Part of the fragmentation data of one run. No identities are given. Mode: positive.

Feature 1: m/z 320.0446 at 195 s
133.1115(1)
134.0490(2)
136.0290(2)
139.1511(2)
151.1202(3)
162.1182(2)
178.9636(1)
184.9102(2)
209.1286(2)
210.9410(1)
222.2182(2)
224.0177(1)
249.1088(4)
250.2959(1)
257.2346(3)
257.9029(2)
264.1635(1)
267.0332(1)
276.2681(5)
283.1829(1)
284.1100(2)
284.9979(23)
286.9521(2)
292.0786(5)
298.7513(2)
301.2142(16)
302.0940(35)
303.0143(100)
305.1316(3)
310.9281(4)

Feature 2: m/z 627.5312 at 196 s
201.1801(3)
203.2202(2)
269.3386(4)
298.1267(2)
339.3737(5)
341.2990(100)
342.3550(8)
354.3847(2)
423.7943(3)
442.3362(3)
446.0940(2)
477.3384(3)
482.8914(3)
511.8273(2)
527.7278(3)
529.3146(7)
530.4095(2)
538.9102(3)
541.6038(3)
565.2999(3)
583.0765(6)
584.2976(11)
585.1903(3)
591.2333(5)
592.2819(9)
597.8082(3)
599.0538(7)
609.3419(27)
610.2928(23)
611.0870(5)
615.4725(16)
616.2196(8)
618.1687(5)
619.0429(3)
619.8029(5)
621.3900(6)

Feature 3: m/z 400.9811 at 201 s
111.0433(1)
128.9525(1)
129.0538(1)
183.0997(1)
201.1098(1)
283.2582(1)
311.2951(1)
384.9498(2)
400.9813(100)

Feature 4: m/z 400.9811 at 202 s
128.9554(6)
183.1026(6)
199.0712(5)
201.1395(49)
213.1371(7)
227.1329(10)
255.2131(4)
265.1352(4)
281.2293(6)
283.1968(7)
299.2551(14)
300.2009(31)
301.1692(13)
305.1779(8)
308.2585(3)
311.1985(8)
312.2511(6)
325.1107(4)
329.1389(46)
337.4200(7)
341.2393(5)
343.2722(4)
344.3357(4)
345.2520(5)
355.2327(8)
356.2860(5)
365.1196(8)
366.1205(4)
378.8848(5)
382.3406(20)
383.2146(100)
384.1166(19)
385.0228(9)
385.9965(48)
392.0015(7)
392.7860(11)

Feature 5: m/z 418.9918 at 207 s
127.1526(14)
135.0342(2)
149.0275(5)
247.2238(4)
251.1488(2)
265.2824(6)
275.1190(36)
281.3093(2)
282.7671(3)
293.2779(13)
297.2731(2)
301.1758(2)
331.3941(2)
355.1710(2)
357.0160(4)
359.1991(5)
360.0492(2)
361.0315(4)
362.0274(2)
363.1411(70)
371.1869(2)
373.4194(2)
375.1602(11)
376.2034(2)
381.0904(2)
383.0119(10)
383.7915(3)
387.8910(2)
391.0928(3)
396.8554(3)
397.9522(2)
400.4508(12)
401.1277(100)
402.1873(36)
402.9489(15)
410.4570(5)

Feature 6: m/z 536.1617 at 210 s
91.0567(2)
147.0646(1)
149.0438(44)
167.0542(13)
221.0828(10)
223.0621(9)
225.0412(3)
239.0931(5)
281.0492(64)
283.0279(2)
299.0596(100)
326.9633(4)
341.0154(8)
344.9737(24)
355.0677(1)
359.0259(15)
415.0334(35)
503.1029(1)
520.9138(4)

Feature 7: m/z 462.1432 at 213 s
290.1232(1)
325.9376(2)
376.8041(2)
402.1344(1)
402.8705(2)
405.1221(1)
416.2685(1)
418.1991(2)
419.9373(1)
426.1175(2)
427.1267(1)
431.6841(1)
433.1272(1)
444.0872(16)
445.1295(100)
446.4012(1)
452.7242(3)
453.7694(6)
457.3292(1)

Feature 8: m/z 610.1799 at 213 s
91.0566(3)
149.0435(13)
167.0541(4)
184.0722(1)
221.0825(26)
225.0419(2)
239.0928(13)
266.9969(2)
268.9753(2)
281.0488(12)
285.0074(34)
299.0593(19)
344.9731(7)
355.0668(100)
359.0256(1)
373.0758(1)
400.9813(9)
415.0328(6)
418.9922(7)

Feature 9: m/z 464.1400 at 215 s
128.9526(21)
138.1021(6)
158.9626(9)
227.8076(8)
285.9252(8)
312.9385(9)
386.9220(10)
404.9372(100)
445.9985(33)
459.3993(7)

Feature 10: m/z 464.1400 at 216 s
238.1215(1)
268.2133(1)
287.7919(1)
294.2318(1)
327.8954(9)
328.9222(4)
343.1808(2)
348.0628(1)
352.8892(2)
357.1838(1)
364.1020(1)
368.7726(1)
374.3798(1)
378.9435(5)
386.0711(3)
388.2177(2)
400.1845(2)
400.9471(3)
403.4094(2)
404.0936(4)
405.0031(2)
416.0709(2)
420.3280(3)
423.1110(1)
429.0434(4)
431.1813(2)
436.2910(2)
442.4291(2)
446.1107(100)
447.1357(95)
448.2202(2)
450.8725(2)
452.9500(4)
454.8941(10)
456.1311(4)
458.5362(7)

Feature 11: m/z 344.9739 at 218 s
120.0114(6)
161.9416(5)
226.2170(9)
268.9731(7)
286.0052(12)
288.2870(6)
307.1078(5)
317.0908(31)
326.0681(14)
327.0704(100)
327.2296(18)
328.9579(10)
344.9702(47)

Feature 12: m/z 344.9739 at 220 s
168.1522(1)
186.1645(1)
203.1149(1)
211.1969(2)
233.0908(2)
240.0865(1)
242.1405(1)
256.1261(1)
267.2472(1)
273.1467(3)
283.1526(1)
287.0583(2)
288.2336(2)
289.1549(2)
299.3709(2)
301.1210(2)
309.2739(1)
313.2006(2)
314.9801(4)
317.1756(2)
326.0921(15)
327.0856(100)
328.2179(17)
329.0460(18)
335.7981(2)

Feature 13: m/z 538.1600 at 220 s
128.9523(9)
149.0436(66)
150.0427(12)
151.0403(17)
167.0540(23)
168.0531(5)
180.8941(5)
221.0827(9)
223.0682(10)
225.0431(6)
239.0926(5)
241.0881(4)
281.0488(59)
282.0490(27)
283.0459(57)
299.0592(83)
300.0595(38)
301.0563(100)
328.9620(5)
342.0187(4)
343.0142(8)
344.9726(13)
345.9738(11)
346.9709(30)
359.0254(7)
360.0261(6)
361.0222(21)
415.0322(8)
416.0327(12)
417.0312(67)
460.9471(15)
478.9569(5)
505.1040(5)
520.0174(4)
521.9124(23)
522.9131(14)

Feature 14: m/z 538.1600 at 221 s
281.0238(8)
282.0266(4)
283.0197(9)
401.8456(2)
433.1165(1)
504.1142(3)
505.1070(35)
505.7325(1)
520.3110(11)
521.1288(100)
522.0492(2)
522.9393(1)

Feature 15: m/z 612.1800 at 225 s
91.0569(6)
128.9525(6)
149.0434(19)
151.0402(4)
167.0531(4)
221.0822(33)
222.0834(8)
223.0783(11)
239.0928(19)
240.0918(6)
241.0895(7)
270.9747(3)
281.0485(12)
282.0486(4)
283.0451(9)
285.0072(29)
286.0068(10)
287.0042(27)
299.0589(15)
300.0583(5)
301.0558(16)
344.9727(5)
346.9720(4)
355.0666(65)
356.0670(38)
357.0645(100)
375.0741(3)
400.9817(4)
402.9781(12)
415.0355(3)
417.0288(13)
420.9879(11)
469.1440(2)
489.2048(2)
568.6556(3)
599.0641(3)

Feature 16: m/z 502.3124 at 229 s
128.9523(100)
156.9474(31)
178.7888(22)
179.1177(21)
198.2313(17)
232.7832(21)
260.8678(22)
291.7018(20)
295.2231(20)
298.8774(39)
399.1474(20)
498.8713(20)

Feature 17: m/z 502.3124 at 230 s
221.0873(15)
263.1664(5)
281.0844(35)
329.1705(7)
359.4334(8)
361.3439(31)
365.7937(8)
366.8045(6)
385.2103(9)
387.0830(5)
389.2655(6)
395.4002(6)
415.2725(19)
416.6801(32)
417.9379(6)
428.0515(9)
440.1565(5)
442.0761(5)
442.9949(7)
444.2314(7)
457.3779(5)
458.5141(23)
460.7135(5)
466.2626(9)
467.2530(20)
473.1564(6)
474.2533(8)
480.0868(5)
480.7689(6)
482.0049(5)
482.8393(15)
484.1394(73)
484.7485(24)
485.3633(73)
493.6904(100)
496.5341(5)

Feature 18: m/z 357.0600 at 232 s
91.0569(22)
108.0438(17)
126.0902(4)
127.0942(6)
128.9523(13)
141.0476(4)
145.1048(4)
151.0720(6)
164.9211(20)
181.0051(4)
186.9106(6)
189.0478(9)
223.8528(4)
229.0188(4)
234.9180(4)
244.9008(4)
270.9741(9)
285.0078(29)
286.0074(16)
287.0044(100)
357.0616(17)

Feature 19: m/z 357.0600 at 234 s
115.0685(10)
133.0342(7)
163.0800(4)
173.1166(5)
213.1736(4)
221.0979(4)
238.9735(4)
244.1716(4)
245.1764(19)
251.1479(6)
257.1250(9)
267.2051(13)
268.1001(10)
268.9890(27)
281.2079(7)
283.3118(7)
287.1632(6)
295.1064(4)
297.1370(13)
299.1350(4)
300.0106(4)
301.1953(6)
313.1784(7)
315.1079(9)
321.2580(10)
323.1903(5)
325.2711(4)
327.0179(6)
328.7563(6)
335.1732(4)
338.2842(8)
339.2182(100)
340.2330(32)
341.1386(6)
347.9871(20)
348.9474(17)

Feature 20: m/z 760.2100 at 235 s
184.0139(84)
184.9163(11)
281.0164(69)
282.0784(26)
283.0486(16)
341.9656(10)
355.0932(14)
356.1547(6)
429.1069(23)
431.1356(35)
488.8882(20)
503.1278(46)
504.1327(33)
505.1716(100)
516.3656(13)
566.7990(7)
575.4033(13)
591.7881(11)
605.6933(8)
606.6710(35)
623.8248(13)
624.6626(25)
653.4498(10)
666.8813(9)
674.6000(13)
698.9332(8)
700.4127(7)
716.4449(10)
720.4798(12)
723.7192(15)
724.4764(10)
732.2392(10)
742.2390(39)
743.1069(27)
743.9726(7)
751.4799(15)

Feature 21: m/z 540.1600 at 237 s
281.0846(3)
282.0345(2)
283.1435(5)
284.0520(4)
285.1367(4)
341.2742(1)
345.0868(1)
355.3095(2)
356.2090(1)
382.2492(1)
403.2469(2)
404.0057(2)
404.9579(2)
435.3256(3)
444.0085(2)
448.3283(2)
463.0405(1)
468.3717(1)
480.5696(1)
482.7990(1)
494.2854(1)
496.2269(2)
504.1040(3)
505.0892(2)
507.0810(33)
508.2949(1)
514.5227(2)
517.6773(2)
521.4318(9)
522.0919(56)
523.1256(100)
523.9248(3)
531.1711(11)
531.8156(11)
532.4464(2)
535.0557(1)

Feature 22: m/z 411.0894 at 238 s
133.0539(6)
141.0769(4)
184.1819(4)
195.1729(3)
243.2387(4)
270.9912(5)
274.8548(100)
275.7344(5)
277.0214(4)
291.1940(4)
297.1797(4)
305.1845(6)
323.1168(4)
324.1552(4)
327.1846(5)
331.2109(4)
336.0474(4)
339.0930(8)
347.1741(5)
349.3774(11)
351.0933(8)
352.9203(6)
354.3602(5)
367.2451(23)
369.1798(20)
374.9911(6)
376.3140(4)
379.2691(4)
383.2656(8)
390.1873(4)
392.3354(8)
393.2366(85)
394.1623(29)
401.9434(25)
402.8524(12)
405.7885(5)

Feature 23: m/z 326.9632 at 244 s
95.0847(1)
98.9835(38)
109.1001(1)
120.1460(1)
133.0849(48)
136.0386(1)
136.0605(2)
151.1489(1)
153.0694(1)
156.9472(4)
161.8977(1)
164.9187(1)
171.0538(1)
174.1579(1)
174.9908(9)
177.1106(9)
233.0345(3)
239.1470(1)
251.0486(1)
268.9769(1)
283.1717(2)
285.0069(3)
308.0603(2)
310.0325(1)
311.9378(1)
326.9609(100)

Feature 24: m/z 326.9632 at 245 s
89.0477(28)
131.0615(1)
133.0377(100)
151.1977(1)
174.9946(10)
177.0670(61)
195.1532(2)
221.0823(39)
223.1130(1)
239.0996(23)
241.7898(2)
250.9736(88)
252.0950(1)
253.1759(3)
265.1496(8)
267.1715(2)
269.1206(1)
271.1825(1)
280.2499(1)
281.1623(1)
283.1148(21)
284.0145(1)
291.1100(2)
308.1613(6)
309.1624(43)
310.1730(4)
318.2020(8)

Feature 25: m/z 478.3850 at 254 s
206.0265(4)
243.2430(3)
271.2255(3)
284.2116(3)
293.2075(4)
322.0055(4)
334.2097(6)
337.3141(11)
339.3532(3)
342.0227(5)
342.8964(5)
364.0996(3)
391.3725(4)
392.8455(8)
418.1794(10)
419.3263(8)
420.1838(7)
420.9275(6)
421.8513(5)
428.6591(3)
431.2098(4)
432.3864(4)
434.3140(14)
435.1514(4)
441.9509(3)
443.2255(11)
447.6757(4)
448.3417(22)
449.3537(5)
450.1307(6)
460.1416(79)
461.1162(100)
462.1577(11)
466.9857(11)
469.0853(11)
469.9866(27)

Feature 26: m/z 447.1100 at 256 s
91.0564(11)
99.9757(5)
133.0842(5)
144.8571(5)
149.0212(10)
149.0438(40)
151.0405(14)
158.9632(5)
167.0535(14)
168.0477(4)
174.9365(11)
210.1430(4)
223.0625(6)
225.0399(10)
225.8058(4)
235.9103(6)
326.9815(8)
341.0149(6)
343.0135(61)
359.0241(20)
360.0240(14)
361.0227(100)
374.3667(5)
387.1331(16)

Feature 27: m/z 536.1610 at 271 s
91.0568(2)
149.0436(45)
167.0541(14)
221.0826(10)
223.0618(9)
225.0411(3)
239.0930(6)
281.0490(68)
283.0276(1)
299.0594(100)
326.9634(4)
341.0149(8)
344.9734(24)
355.0671(2)
359.0255(14)
415.0330(35)
503.1044(1)
520.9144(3)

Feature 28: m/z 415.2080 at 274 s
91.0263(3)
117.1021(1)
119.0436(100)
126.9585(7)
133.0829(8)
145.0474(1)
151.0935(2)
177.1385(2)
227.1361(2)
247.0891(2)
259.0321(3)
277.1020(6)
279.0827(4)
280.0973(6)
295.0675(25)
300.9484(2)
309.2415(2)
327.0538(4)
353.2336(1)
385.2413(1)
397.1864(15)
398.2502(6)
407.3424(1)

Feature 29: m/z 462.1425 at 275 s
251.0732(1)
257.0367(1)
295.2748(1)
325.7453(1)
355.4024(2)
361.0309(2)
362.2138(1)
394.9013(2)
401.0518(1)
402.1723(1)
403.2338(2)
409.1924(3)
416.2836(3)
417.2480(1)
418.1761(2)
425.2624(3)
427.2929(3)
429.0974(1)
430.8623(3)
432.2848(5)
440.1247(2)
444.1427(27)
445.0956(100)
446.0259(2)
449.8833(2)
452.7288(4)
453.3603(5)
453.9679(4)
457.0092(1)
457.9118(1)

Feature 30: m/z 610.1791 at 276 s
91.0567(4)
149.0435(13)
167.0539(4)
221.0824(26)
225.0405(2)
239.0928(13)
266.9966(3)
268.9763(3)
281.0489(13)
285.0073(35)
299.0593(20)
344.9730(6)
355.0667(100)
359.0250(1)
373.0785(1)
400.9805(9)
415.0330(7)
418.9912(8)
489.0537(1)

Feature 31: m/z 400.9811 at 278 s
133.1113(4)
199.0746(6)
201.1172(28)
233.0523(5)
253.1706(5)
255.1260(6)
265.0134(8)
279.2483(4)
283.3044(8)
299.1143(26)
300.1641(50)
301.1236(19)
311.1561(7)
321.8658(7)
327.0726(10)
329.2579(38)
339.2485(7)
340.2718(11)
341.1639(30)
355.0090(8)
356.2576(4)
357.2211(6)
359.3545(5)
365.2563(22)
366.2315(8)
369.1559(6)
371.1940(49)
373.3532(9)
379.0418(14)
382.1971(11)
383.1947(100)
384.1860(51)
385.9829(30)
387.1103(7)
389.4745(6)
396.2909(6)

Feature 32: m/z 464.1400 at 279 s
119.9461(14)
119.9538(15)
128.1086(18)
164.9182(29)
180.8933(36)
193.8118(18)
291.7940(20)
307.6883(18)
322.8220(100)
328.3050(24)
404.9368(88)
445.9932(43)

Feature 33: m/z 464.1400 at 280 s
124.1280(2)
184.0998(7)
246.2296(3)
302.3682(3)
314.3156(3)
323.2959(3)
327.9439(3)
328.8936(6)
337.2542(2)
339.1991(4)
351.2383(4)
357.2791(3)
364.2794(2)
366.1462(3)
367.3412(3)
374.3331(3)
384.3112(3)
393.3087(4)
402.0533(2)
404.0988(8)
405.1043(6)
419.1828(2)
420.2788(12)
428.2505(3)
429.3171(3)
431.6592(7)
434.2547(8)
436.4624(7)
445.5072(5)
446.1702(84)
447.1160(100)
448.2590(3)
452.9578(7)
455.0145(18)
455.7862(9)
457.6826(5)

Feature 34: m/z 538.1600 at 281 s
149.0435(66)
150.0417(8)
151.0402(18)
167.0541(19)
169.0508(4)
180.8930(8)
221.0818(13)
222.0821(4)
223.0630(9)
224.0656(4)
225.0565(5)
239.0939(6)
281.0487(58)
282.0495(30)
283.0461(57)
299.0590(80)
300.0597(34)
301.0562(100)
306.8491(16)
328.9630(5)
343.0134(9)
344.9735(11)
345.9724(11)
346.9710(31)
353.2632(9)
359.0255(7)
360.0244(5)
361.0227(19)
415.0318(6)
416.0347(7)
417.0308(50)
448.7800(4)
460.9479(11)
520.0180(5)
521.9136(26)
522.9108(16)

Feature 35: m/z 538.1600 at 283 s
280.9881(7)
282.0778(6)
282.9838(9)
339.2230(2)
353.2757(1)
401.7853(2)
410.0610(1)
433.2164(3)
448.7599(2)
501.9843(2)
503.1191(1)
504.1835(2)
505.0886(35)
519.5347(2)
520.3573(21)
521.1097(100)
521.7197(4)
522.7979(1)
529.3710(2)

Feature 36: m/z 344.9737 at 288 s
108.0435(48)
112.0991(2)
120.9649(2)
146.0802(2)
151.0707(3)
152.0339(1)
177.8218(1)
179.0648(3)
207.1330(3)
226.2165(3)
239.0800(4)
252.0498(2)
253.0587(3)
268.9759(27)
270.9552(11)
283.0281(2)
293.0120(2)
294.9916(4)
301.2611(2)
310.0383(21)
317.0868(4)
322.1051(1)
322.8583(2)
328.0482(100)

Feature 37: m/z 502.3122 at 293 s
133.0640(8)
177.0659(8)
219.0802(4)
221.0252(5)
244.1859(4)
265.1882(11)
280.9261(9)
291.1660(4)
309.2353(7)
340.9624(3)
353.1801(10)
361.2419(56)
366.8369(3)
369.1430(4)
397.2305(17)
403.4638(4)
404.7328(29)
415.1630(9)
417.0471(4)
428.1988(3)
441.1866(4)
442.2368(6)
446.1194(3)
458.2449(11)
459.1348(5)
462.1052(3)
466.1360(9)
467.3701(16)
472.2231(3)
482.1204(4)
484.2219(69)
485.2455(100)
493.1924(20)
493.9309(20)
496.1929(9)
497.0382(3)

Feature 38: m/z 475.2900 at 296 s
238.0268(1)
325.1076(3)
363.1529(12)
389.4200(1)
413.1837(2)
415.2325(4)
416.2850(6)
418.2817(2)
419.2024(100)
431.1842(4)
439.2861(3)
443.2715(1)
445.2782(12)
446.2210(1)
447.1877(1)
453.4529(1)
457.2582(18)
458.2987(13)

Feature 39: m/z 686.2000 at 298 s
221.1225(2)
281.0897(3)
295.1200(2)
297.1965(2)
340.9706(9)
342.0426(5)
342.9871(7)
355.0431(9)
356.0943(4)
357.1190(17)
429.1279(44)
430.0699(32)
431.0757(100)
445.2986(2)
505.0674(2)
549.7275(3)
550.7511(2)
564.6108(2)
566.1986(2)
567.2043(1)
588.4977(5)
626.1053(3)
632.4081(1)
637.4377(2)
642.3477(2)
651.4974(5)
653.5022(2)
660.9936(2)
661.6528(2)
666.2596(2)
668.4138(28)
669.3646(7)
674.4608(10)
677.3497(4)
678.0946(2)
680.0329(2)

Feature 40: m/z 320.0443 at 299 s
104.9832(30)
111.0867(33)
151.0707(63)
187.1926(37)
194.0146(29)
221.1470(46)
223.0123(27)
232.7873(30)
266.0701(29)
268.9755(100)
269.2545(33)
285.0061(55)
288.7288(32)
290.2586(41)
302.0730(60)
302.1697(32)

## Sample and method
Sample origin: Homo sapiens
MS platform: LTQ Orbitrap Velos
Study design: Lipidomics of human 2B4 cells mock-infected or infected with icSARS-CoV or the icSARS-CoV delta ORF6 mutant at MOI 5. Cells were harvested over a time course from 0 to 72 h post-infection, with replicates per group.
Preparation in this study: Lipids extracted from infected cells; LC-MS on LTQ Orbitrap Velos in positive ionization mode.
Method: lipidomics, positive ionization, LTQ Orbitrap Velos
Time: 48 h post-infection
Material: cells
Dose: MOI 5
Treatment: icSARS-CoV delta ORF6 mutant infection
Strain: 2B4
Project: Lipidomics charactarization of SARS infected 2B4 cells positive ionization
